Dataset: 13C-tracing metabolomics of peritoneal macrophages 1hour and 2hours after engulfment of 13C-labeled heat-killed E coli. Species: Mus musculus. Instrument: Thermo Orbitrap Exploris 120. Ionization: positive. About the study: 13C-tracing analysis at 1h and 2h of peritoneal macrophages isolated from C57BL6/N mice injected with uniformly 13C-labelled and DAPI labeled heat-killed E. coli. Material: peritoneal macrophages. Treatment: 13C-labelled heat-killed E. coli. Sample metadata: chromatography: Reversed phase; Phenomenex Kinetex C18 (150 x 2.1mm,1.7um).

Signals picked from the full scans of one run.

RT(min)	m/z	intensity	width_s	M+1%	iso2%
2.26	763.603	9.7e4	17	-	-
2.26	406.338	8.5e4	22	-	-
2.26	731.543	6.8e4	14	-	-
2.26	384.329	6.3e4	12	-	-
2.26	399.348	6.2e4	3	-	-
2.26	97.515	5.3e4	10	-	-
2.26	90.008	5.0e4	5	-	-
2.26	399.358	4.6e4	1	-	-
2.26	453.430	4.5e4	12	-	-
2.26	853.556	4.3e4	8	-	-
2.26	425.356	4.1e4	9	-	-
2.26	251.128	2.8e5	2	20	-
2.26	595.920	2.6e5	3	61	-
2.26	775.545	1.9e5	27	-	-
2.26	700.573	1.6e5	6	51	-
2.26	722.555	1.4e5	6	39	-
2.26	389.727	1.2e5	8	56	-
2.26	272.222	1.0e5	2	-	-
2.26	297.242	9.6e4	20	-	-
2.26	485.397	7.8e4	30	-	-
2.26	445.120	6.7e4	4	-	-
2.26	748.516	6.4e4	11	-	-
2.26	745.054	5.0e4	4	-	-
2.26	430.259	4.9e4	1	-	-
2.26	860.617	4.8e4	4	-	-
2.26	838.559	4.8e4	7	-	-
2.27	407.183	1.5e5	2	-	-
2.27	112.520	1.1e5	5	-	-
2.27	311.164	7.4e4	2	-	-
2.27	117.066	5.7e4	5	-	-
2.27	467.102	5.2e4	6	-	-
2.27	110.522	2.2e5	4	-	-
2.27	197.154	1.3e5	2	-	-
2.27	390.728	5.7e4	6	-	-
2.27	319.224	5.6e4	9	-	-
2.28	209.154	1.7e5	2	-	-
2.28	730.540	1.2e5	13	-	-
2.28	414.227	9.4e4	2	-	-
2.28	301.075	5.8e4	3	-	-
2.28	199.181	4.2e4	7	-	-
2.28	408.352	4.2e4	2	-	-
2.28	126.103	9.5e5	1	-	-
2.28	128.118	8.7e5	2	-	-
2.28	101.071	6.8e5	2	-	-
2.28	111.092	6.7e5	2	-	-
2.28	101.035	3.9e5	6	-	-
2.28	155.129	3.2e5	3	-	-
2.28	99.092	2.7e5	3	-	-
2.28	70.065	1.2e5	4	-	-
2.28	107.061	1.1e5	2	-	-
2.28	382.316	8.0e4	2	-	-
2.28	191.129	6.9e4	8	-	-
2.28	144.113	6.5e4	4	-	-
2.28	419.183	4.7e4	1	-	-
2.28	139.123	4.6e4	4	-	-
2.28	442.259	4.2e4	1	-	-
2.29	243.136	2.2e5	2	-	-
2.29	620.380	8.8e4	5	45	-
2.29	200.201	6.2e4	2	-	-
2.29	387.272	4.6e4	1	-	-
2.29	88.509	4.3e4	7	-	-
2.29	571.429	7.1e5	4	67	-
2.29	625.335	1.6e5	5	-	-
2.29	299.219	1.3e5	2	-	-
2.29	338.290	1.3e5	2	-	-
2.29	491.444	1.2e5	6	38	-
2.29	343.246	1.2e5	2	-	-
2.29	277.237	8.9e4	1	-	-
2.29	321.264	8.8e4	1	-	-
2.29	397.333	4.9e4	3	-	-
2.29	267.172	3.8e5	2	-	-
2.29	852.552	9.2e4	14	-	-
2.29	289.154	8.9e4	1	-	-
2.29	452.418	6.6e4	16	-	-
2.29	623.320	4.8e4	4	-	-
2.29	471.381	4.2e4	2	-	-
2.30	570.356	1.0e5	3	-	-
2.30	241.177	7.2e4	1	-	-
2.30	235.169	3.5e5	2	-	-
2.30	573.907	2.6e5	4	69	-
2.30	219.195	9.6e4	2	-	-
2.30	520.340	6.7e4	3	-	-
2.30	763.602	6.6e4	3	-	-
2.30	824.653	6.4e4	18	-	-
2.30	626.339	6.0e4	5	-	-
2.30	399.349	5.3e4	2	-	-
2.30	451.451	4.8e4	3	-	-
2.31	754.536	1.0e6	29	-	-
2.31	746.510	5.7e5	21	47	-
2.31	809.589	2.9e5	39	-	-
2.31	451.415	2.2e5	9	-	-
2.31	530.324	2.0e5	2	28	-
2.31	709.516	1.8e5	18	-	-
2.31	95.061	1.6e5	7	-	-
2.31	204.138	9.1e4	2	-	-
2.31	249.185	8.3e4	2	-	-
2.31	532.304	7.3e4	2	-	-
2.31	129.122	6.5e4	4	-	-
2.31	210.171	5.6e4	3	-	-
2.31	489.429	5.4e4	12	-	-
2.31	782.062	4.1e4	2	-	-
2.31	120.026	6.0e4	4	-	-
2.31	469.445	5.5e4	5	-	-
2.31	222.171	5.5e4	3	-	-
2.31	171.160	4.7e4	4	-	-
2.32	118.528	5.6e4	13	-	-
2.32	428.373	8.0e5	3	26	-
2.32	781.594	6.5e4	40	-	-
2.32	200.093	5.3e4	6	-	-
2.32	554.372	4.9e4	2	-	-
2.33	549.416	7.8e5	3	63	-
2.33	551.894	4.3e5	3	44	-
2.33	167.129	3.3e5	1	-	-
2.33	162.104	2.1e5	1	-	-
2.33	365.136	1.9e5	2	23	-
2.33	110.522	1.8e5	1	-	-
2.33	127.106	5.8e4	2	-	-
2.33	188.093	5.6e4	2	-	-
2.33	170.092	5.1e4	4	-	-
2.33	184.002	4.7e4	11	-	-
2.33	529.423	4.4e4	4	-	-
2.33	97.076	6.3e5	1	-	-
2.33	112.087	5.4e5	3	-	-
2.33	101.035	3.8e5	1	-	-
2.33	122.071	3.1e5	5	-	-
2.33	123.079	2.4e5	1	-	-
2.33	109.076	1.5e5	1	-	-
2.33	196.156	1.1e5	11	-	-
2.33	209.154	1.1e5	2	-	-
2.33	480.309	7.9e4	3	-	-
2.33	748.614	4.4e4	7	-	-
2.33	797.528	4.3e4	6	-	-
2.34	110.520	1.4e5	1	-	-
2.34	115.964	5.4e4	8	-	-
2.34	163.075	5.3e4	2	-	-
2.34	334.295	4.4e4	1	-	-
2.34	421.233	7.9e5	2	20	-
2.34	358.368	2.1e5	5	-	-
2.34	289.237	1.5e5	2	-	-
2.34	444.309	1.4e5	2	-	-
2.34	311.219	1.3e5	2	-	-
2.34	145.122	1.0e5	1	-	-
2.34	660.490	5.6e4	1	-	-
2.34	221.153	1.5e5	1	-	-
2.34	454.293	7.2e4	8	-	-
2.34	769.495	5.0e4	15	-	-
2.35	616.463	8.7e4	2	-	-
2.35	763.602	5.7e4	11	-	-
2.35	576.466	4.1e4	2	-	-
2.35	97.076	8.0e5	4	-	-
2.35	149.082	2.6e5	12	-	-
2.35	179.093	2.5e5	1	-	-
2.35	194.140	2.0e5	11	-	-
2.35	95.061	1.9e5	4	-	-
2.35	181.145	1.8e5	2	-	-
2.35	150.103	1.8e5	3	-	-
2.35	180.124	1.3e5	3	-	-
2.35	167.093	1.3e5	6	-	-
2.35	166.134	1.2e5	8	-	-
2.35	206.140	1.2e5	16	-	-
2.35	193.145	1.1e5	2	-	-
2.35	137.082	1.0e5	9	-	-
2.35	176.093	8.9e4	5	-	-
2.35	222.171	8.1e4	3	-	-
2.35	183.160	7.8e4	8	-	-
2.35	220.156	7.7e4	6	-	-
2.35	496.473	7.6e4	14	-	-
2.35	195.160	7.3e4	15	-	-
2.35	181.108	6.6e4	3	-	-
2.35	164.118	6.6e4	7	-	-
2.35	165.077	6.3e4	4	-	-
2.35	188.093	6.0e4	3	-	-
2.35	189.114	6.0e4	5	-	-
2.35	183.124	5.7e4	15	-	-
2.35	156.113	5.3e4	2	-	-
2.35	707.500	5.0e4	5	-	-
2.35	454.389	4.6e4	1	-	-
2.35	342.278	4.4e4	4	-	-
2.35	359.371	4.3e4	5	-	-
2.36	110.522	2.0e5	5	-	-
2.36	468.441	1.8e5	18	37	-
2.36	511.492	1.2e5	10	-	-
2.36	532.358	5.0e4	3	-	-
2.36	361.235	4.8e4	1	-	-
2.36	527.403	7.0e5	4	63	-
2.36	482.457	5.4e5	5	33	-
2.36	465.430	4.0e5	5	31	-
2.36	529.881	3.9e5	3	59	-
2.36	473.397	3.0e5	13	33	-
2.36	475.413	6.2e4	29	-	-
2.36	471.381	4.6e4	10	-	-
2.36	335.306	4.3e4	2	-	-
2.36	533.366	4.2e4	1	-	-
2.37	126.103	9.9e5	4	-	-
2.37	487.412	7.3e5	6	-	-
2.37	484.385	4.4e5	2	21	-
2.37	741.053	5.4e4	12	-	-
2.37	518.889	4.6e4	2	-	-
2.37	405.167	4.3e4	1	-	-
2.37	489.340	8.8e4	2	-	-
